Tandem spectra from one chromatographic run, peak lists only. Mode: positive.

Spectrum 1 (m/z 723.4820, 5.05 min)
strong (>30%): 355.2614 373.2729
medium (5-30%): 159.1168 161.1331 175.1458 213.1612 251.1769 269.1891 297.1841 313.2139 315.1948 316.1956 337.2506 356.2647 374.2762 391.2843 392.2852
weak (<5%): 173.1322 207.1346 353.2477 389.2646 723.4769

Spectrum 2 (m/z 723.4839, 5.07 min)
strong (>30%): 315.1935 355.2622 373.2732
medium (5-30%): 159.1178 213.1645 245.1554 251.1789 269.1892 297.1844 316.1992 337.2536 353.2450 356.2646 374.2751 391.2805 409.2956
weak (<5%): 338.2619 389.2663

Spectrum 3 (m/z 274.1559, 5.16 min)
strong (>30%): 215.1172 224.1235 233.1270 263.1479 272.1534
medium (5-30%): 85.0662 95.0854 109.0997 119.0835 137.0954 145.1012 147.1104 152.0494 154.9909 173.1351 181.9946 185.1054 203.0600 214.0951 216.1313 229.0540 230.0930 235.1217 242.1357 253.8771 258.8623 260.1477 264.1247 264.1522 266.1955

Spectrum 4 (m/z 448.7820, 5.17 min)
strong (>30%): 446.2787 446.7805 447.2426
medium (5-30%): 118.0885 135.1160 159.1159 215.1714 271.1742 355.2654 356.2635 373.2733 392.2336 394.9778 405.2387 410.2539 411.2205 412.2193 418.2557 428.2637 429.2280 430.2405 437.2726 437.7689 438.2665 448.7799
weak (<5%): 139.1209 147.1140 169.1029 201.1389 221.1318 300.1944 337.2550 347.1354 353.2468 404.7563 420.2617

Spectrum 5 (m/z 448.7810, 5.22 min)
strong (>30%): 429.2237 437.7728 446.2776 446.7776 447.2422
medium (5-30%): 81.0721 91.0571 93.0702 135.0528 149.1292 159.1134 160.1222 173.1337 199.1487 213.1662 242.1129 247.1888 306.0780 313.1901 323.7329 336.1555 353.1655 355.1910 355.2574 373.2881 389.2062 411.2235 411.2770 419.2628 419.7663 428.2743 428.7756 430.2519 431.2288 437.2762 446.1871

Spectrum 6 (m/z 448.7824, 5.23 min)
strong (>30%): 437.2706 446.2765 446.7771 447.2428
medium (5-30%): 235.1673 271.2021 355.2616 401.2569 403.2844 409.7288 410.2536 411.2176 411.2959 418.2568 419.2611 419.7613 428.2735 429.2276 429.3033 430.2344 430.2711 437.5092 437.7747 438.2599 447.1964
weak (<5%): 129.0649 133.0670 145.1001 173.1094 179.1029 212.1170 231.1785 353.2378 367.2371 391.2759 445.4512

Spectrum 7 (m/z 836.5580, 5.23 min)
strong (>30%): 431.2754
medium (5-30%): 355.2650 373.2728 432.2798 447.2402 632.4141 632.9128 633.4145
weak (<5%): 426.3191

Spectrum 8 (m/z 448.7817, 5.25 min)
strong (>30%): 437.2731 446.2811 446.7819 447.2444
medium (5-30%): 81.0711 156.0525 202.1030 218.1782 239.1735 255.2019 285.1871 287.2147 302.0712 355.2621 373.2747 393.2747 401.2439 410.2548 410.7608 411.2190 411.3057 416.7577 419.2673 427.2401 428.2667 429.2446 430.3164 431.3118 436.2696 437.5272 437.7749 438.2749 446.7406 447.1667 447.1988 448.7769

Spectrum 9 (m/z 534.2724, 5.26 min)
strong (>30%): 429.2354 447.2355 465.2504 484.2754 511.2573
medium (5-30%): 81.0732 130.0471 147.1118 269.0265 269.2169 288.2074 296.6760 301.1835 331.7243 333.1927 357.3035 373.3167 383.2085 402.1181 411.3220 412.2192 430.2269 431.2301 431.4985 433.6812 466.2491 483.2095 483.2663 485.2562 493.2447 511.5276 512.2635 519.2817 529.2604 531.3666 532.2616

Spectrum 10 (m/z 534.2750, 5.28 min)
strong (>30%): 447.2459 483.2633 511.2530 512.2618
medium (5-30%): 144.0744 180.1017 206.0804 253.1980 327.1889 358.0828 379.2938 390.2736 394.2011 395.1350 395.2556 405.2296 411.1841 413.2333 429.2290 435.2310 448.2350 465.2057 465.2486 466.2553 469.3407 470.0255 473.3204 484.2625 496.1252 502.2738 508.5066 513.2164 513.2605 529.2498 531.0829 531.2599

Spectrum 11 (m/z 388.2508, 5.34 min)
strong (>30%): 355.2630 373.2716
medium (5-30%): 105.0741 129.0679 133.1001 147.1162 159.1132 161.1319 163.1200 166.0934 167.0693 167.9153 185.0644 187.1447 199.0731 199.1523 201.1252 211.1453 218.1669 225.1420 227.1641 233.1272 233.1463 241.1937 258.1099 265.2179 275.1957 303.2002 337.2450 353.2503 355.2086 357.6798 366.7296 371.2551 375.6998 388.2494

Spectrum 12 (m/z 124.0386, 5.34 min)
strong (>30%): 124.0391
weak (<5%): 84.9600

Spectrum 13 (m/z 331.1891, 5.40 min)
strong (>30%): 331.1855
medium (5-30%): 81.0711 122.1015 125.0302 135.0082 161.0956 161.1380 187.0753 203.0442 203.1059 217.1076 221.0933 225.1133 229.1197 233.1468 233.1910 235.1248 239.0472 239.1801 254.0783 257.0630 258.1382 264.9604 269.1224 271.1723 288.1476 290.1506 296.1204 299.1284 312.1923 313.1982 329.1377 329.1928
weak (<5%): 167.1005 171.0776 307.2180

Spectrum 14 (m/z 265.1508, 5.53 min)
strong (>30%): 206.1150 224.1235 233.1302 242.1368 254.1415
medium (5-30%): 81.0720 131.0201 137.1336 148.0667 157.1021 160.0639 170.0570 187.0900 195.0479 196.0980 197.0588 198.0913 203.1032 205.0956 208.0623 215.0995 215.1185 215.1712 221.1079 223.1195 224.0807 226.0533 227.1122 233.0988 241.0751 243.1441 245.1343 246.1225 248.0866 250.1369 260.2075

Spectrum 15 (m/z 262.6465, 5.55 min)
strong (>30%): 224.1229 233.1243 242.1331 261.1295
medium (5-30%): 103.0522 130.0539 140.0314 141.1268 143.0849 147.1110 149.0096 150.0615 165.0870 167.0374 169.0698 175.0281 175.9921 178.1602 185.0334 187.0046 187.1154 188.0928 191.0913 193.0279 197.1098 202.0520 205.0571 206.1115 215.1192 215.1821 219.1084 227.8306 232.1238 235.0849 251.1385 255.0909

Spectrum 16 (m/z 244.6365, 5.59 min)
strong (>30%): 224.1235 233.1278 242.1360
medium (5-30%): 83.0899 117.0765 132.0896 146.1201 157.0136 161.0716 163.0685 163.1442 167.0186 175.0203 175.1516 184.0938 185.0419 191.0960 195.0110 197.0193 197.1013 202.1093 203.1020 206.1052 215.1208 224.0879 225.1106 232.1008 235.0666 235.1252 236.0733 236.1294
weak (<5%): 81.0689

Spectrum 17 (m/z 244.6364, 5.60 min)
strong (>30%): 224.1282 233.1318 242.1357
medium (5-30%): 107.0834 120.0207 149.0979 157.1003 161.8216 165.0753 169.0737 185.1350 190.0910 191.1014 191.1358 196.0825 197.1130 203.0556 207.1183 209.1373 212.0953 215.0988 217.0848 219.0668 232.1235 233.0672 234.1259 235.0860 238.0425 241.1324 243.1342

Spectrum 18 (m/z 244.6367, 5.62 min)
strong (>30%): 224.1240 233.1274 242.1339
medium (5-30%): 107.0882 124.0930 144.0341 159.0476 166.9787 167.0360 172.1220 173.9782 175.0982 176.0786 178.0794 178.9812 189.0900 189.1584 190.0893 191.1104 193.1234 195.0169 200.1495 202.1376 206.1104 207.1271 213.0806 222.1052 225.1270 226.0484 226.7965 231.1712 233.0945 235.9218 239.1021 239.8125 242.7999

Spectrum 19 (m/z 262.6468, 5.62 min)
strong (>30%): 233.1303 242.1347 261.1275
medium (5-30%): 107.0668 107.0874 109.1008 149.1202 161.0084 197.0956 199.1491 200.0647 203.1035 209.0245 212.1526 219.1259 223.0400 224.1254 229.1236 230.1175 231.0712 233.0701 241.1124 245.1516 246.2020 249.0755 259.0621 261.0900

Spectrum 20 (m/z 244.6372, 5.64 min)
strong (>30%): 233.1317 242.1364
medium (5-30%): 79.0545 81.0721 94.0727 95.0906 119.0875 153.0531 154.0506 161.0720 167.0224 168.0311 173.0750 177.2265 184.0949 191.0993 194.1057 197.0609 197.1311 198.0930 203.0601 203.0999 206.1108 212.0845 223.1446 224.1217 234.1310 235.8324 237.0150 239.1819 241.0807 242.0958

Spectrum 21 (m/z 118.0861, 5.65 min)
strong (>30%): 118.0855
medium (5-30%): 85.9441

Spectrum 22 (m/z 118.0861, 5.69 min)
strong (>30%): 118.0852
medium (5-30%): 98.0193

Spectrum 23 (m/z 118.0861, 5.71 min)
strong (>30%): 118.0853
weak (<5%): 94.9425

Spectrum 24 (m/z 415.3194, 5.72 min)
strong (>30%): 397.3077 415.3152
medium (5-30%): 99.0461 115.0585 119.0851 125.0963 135.0898 135.1163 141.0871 157.1010 159.1178 171.1122 185.1337 199.1474 201.1625 213.1626 221.1539 227.1825 239.1765 243.2107 248.1006 281.1872 315.2280 355.2635 357.2700 360.9218 395.2975 398.2763 398.3142 413.2345 413.2697 413.3068
weak (<5%): 251.2017 364.2289 375.3066 377.2455

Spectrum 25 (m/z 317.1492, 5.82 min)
strong (>30%): 180.1003
medium (5-30%): 88.0796 120.0816 121.0889 123.1176 126.0956 138.0933 151.0065 165.0989 170.0726 181.1088 199.1576 204.0300 206.0459 222.0398 225.0821 240.0544 242.0726 258.0727 281.2420 299.2520 303.0370 303.6830 315.1897
weak (<5%): 133.1004 134.0766 160.0455 183.1188 239.0911 258.2258 259.0645 268.1374 299.1954 304.1978 306.1470 309.6673

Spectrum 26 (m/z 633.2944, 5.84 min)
strong (>30%): 365.1385 367.1551 633.2961
medium (5-30%): 162.0682 180.0998 201.1272 206.0577 222.0426 225.0123 240.0490 287.2028 305.1696 329.1135 347.1282 348.1239 349.1441 351.1521 351.1932 359.1244 366.1421 368.1585 368.2330 377.1380 401.1325 415.3257 454.1982 456.2132 475.7111 494.2158 508.2094 510.2282 515.0072 536.2338 596.7783 616.2733 631.2905

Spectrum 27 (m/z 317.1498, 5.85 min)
strong (>30%): 137.0596 180.1013
medium (5-30%): 117.0597 122.0903 131.0809 137.0387 143.1077 161.1295 162.0584 162.1169 165.0781 166.0889 177.1299 181.1090 183.0323 206.0389 224.0658 229.1248 240.0518 242.0695 258.0641 269.2044 287.2063 299.1920 315.1982 317.1512
weak (<5%): 123.1127 134.0338 136.1111 139.0966 175.0417 180.0690 185.1375 264.7739 298.2758 303.1688

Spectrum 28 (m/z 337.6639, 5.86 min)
strong (>30%): 180.1013 317.1505 318.1584
medium (5-30%): 121.0879 126.0896 138.0893 181.1071 204.0330 206.0464 222.0407 224.0574 225.0637 240.0555 242.0652 258.0627 303.1700 316.1426 318.6594 319.1521
weak (<5%): 331.1256

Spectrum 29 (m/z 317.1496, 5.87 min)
strong (>30%): 180.0991
medium (5-30%): 108.0900 117.0560 135.1171 137.0601 151.1135 161.1314 162.0637 167.0856 175.1528 180.0641 181.1029 197.0408 201.1227 204.0289 204.0642 206.0489 207.1718 213.0929 214.0067 223.0708 224.0692 240.0508 243.0760 250.2531 253.1944 254.1946 258.0623 260.1064 265.1505 269.1835 280.2581 281.1963 298.2221 303.1743 304.1656

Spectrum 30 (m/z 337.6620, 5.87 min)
strong (>30%): 180.0998 318.1564
medium (5-30%): 120.0798 124.0747 181.1048 206.0462 222.0451 224.0571 236.0541 242.0640 258.0612 303.1704 316.1451 317.1507 318.6609 326.1689
weak (<5%): 169.0998 297.1687 301.2078 317.0496 323.2285

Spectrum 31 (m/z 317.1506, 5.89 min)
strong (>30%): 137.0572 180.1022 305.1876 317.1478
medium (5-30%): 109.0670 121.0907 138.0651 143.0810 161.0940 169.1172 172.9464 178.0692 181.1028 183.0722 197.0972 204.0629 206.0447 207.1282 217.1182 242.0677 243.0734 243.0932 244.0725 247.0722 259.1357 261.1362 263.2380 264.0784 279.1770 280.2294 280.2724 287.1298 290.0476 298.2622 303.1598 307.1590

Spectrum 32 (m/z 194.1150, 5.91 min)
strong (>30%): 194.1180
medium (5-30%): 83.0185 107.0519 109.1003 113.0347 125.0607 133.0863 135.0431 154.0341 170.9786 178.0591

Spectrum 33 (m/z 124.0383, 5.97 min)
strong (>30%): 124.0376
medium (5-30%): 122.0256
weak (<5%): 96.0463

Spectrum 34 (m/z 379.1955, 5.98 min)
strong (>30%): 313.1909 377.2338 379.1968
medium (5-30%): 85.0983 113.0946 115.0168 119.0886 121.1029 133.0656 135.0804 147.0994 167.1390 187.1522 188.1499 199.1533 205.0031 222.9355 227.0511 233.1877 234.1182 241.1544 249.1351 256.9551 258.1148 289.1765 310.1937 315.1918 328.6798 334.0838 341.2130 343.7414 361.1806 364.1927 377.1495 377.2754 377.3136

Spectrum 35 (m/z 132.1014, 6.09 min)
strong (>30%): 86.0974 132.0999
medium (5-30%): 87.1003 93.0197
weak (<5%): 113.9555

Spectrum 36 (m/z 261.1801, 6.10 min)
strong (>30%): 261.1813
medium (5-30%): 165.1651 167.0215 178.9449 185.1313 208.1126 217.0993 225.1105 227.9941 237.0556 239.1270 240.7698 241.0811 244.0485 244.1351

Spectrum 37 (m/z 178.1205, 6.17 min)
strong (>30%): 178.1197
medium (5-30%): 114.0769 116.9857 119.0459 120.0515 131.0030 137.0654 149.0093 155.0257 158.0762 162.0234 166.0962 167.0200

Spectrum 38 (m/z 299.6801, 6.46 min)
strong (>30%): 256.1506 265.1540
medium (5-30%): 103.0430 129.0672 131.0865 147.0658 167.0519 167.0706 185.1021 187.1014 198.1122 206.1075 220.1310 224.1283 238.1410 247.0937 247.1482 249.0136 251.1563 253.2003 255.9392 256.8846 257.2640 259.1973 265.1061 266.1013 266.1607 273.1094 274.1533 276.7682 276.8969 279.1624 280.2612 281.2703 286.1720 289.1417

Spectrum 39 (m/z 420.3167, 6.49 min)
strong (>30%): 383.2913 401.3044
medium (5-30%): 101.0623 119.0888 131.0861 133.1012 145.1006 159.1129 161.1324 173.1302 175.1478 177.1235 185.1296 195.1145 199.1460 200.1503 201.1623 213.1625 223.1664 235.1693 319.2385 337.2525 355.2624 356.2655 371.2916 384.2975 402.3067
weak (<5%): 129.0923 171.1196 172.1176 191.1346 241.1593 338.2525 385.2912

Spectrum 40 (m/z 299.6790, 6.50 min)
strong (>30%): 238.1384 256.1493 265.1497 268.1635
medium (5-30%): 84.9589 126.9604 129.0533 145.0984 160.0651 162.0816 178.0738 201.1208 206.1079 213.1644 214.0757 215.1188 233.1303 246.0416 247.1413 254.1989 256.0872 257.1487 266.1572 267.1496 274.1627 276.8352 277.1410 279.0750 280.2613 282.2756 286.1741 297.1393

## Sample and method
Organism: Mus musculus
Mass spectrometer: maXis
Preparation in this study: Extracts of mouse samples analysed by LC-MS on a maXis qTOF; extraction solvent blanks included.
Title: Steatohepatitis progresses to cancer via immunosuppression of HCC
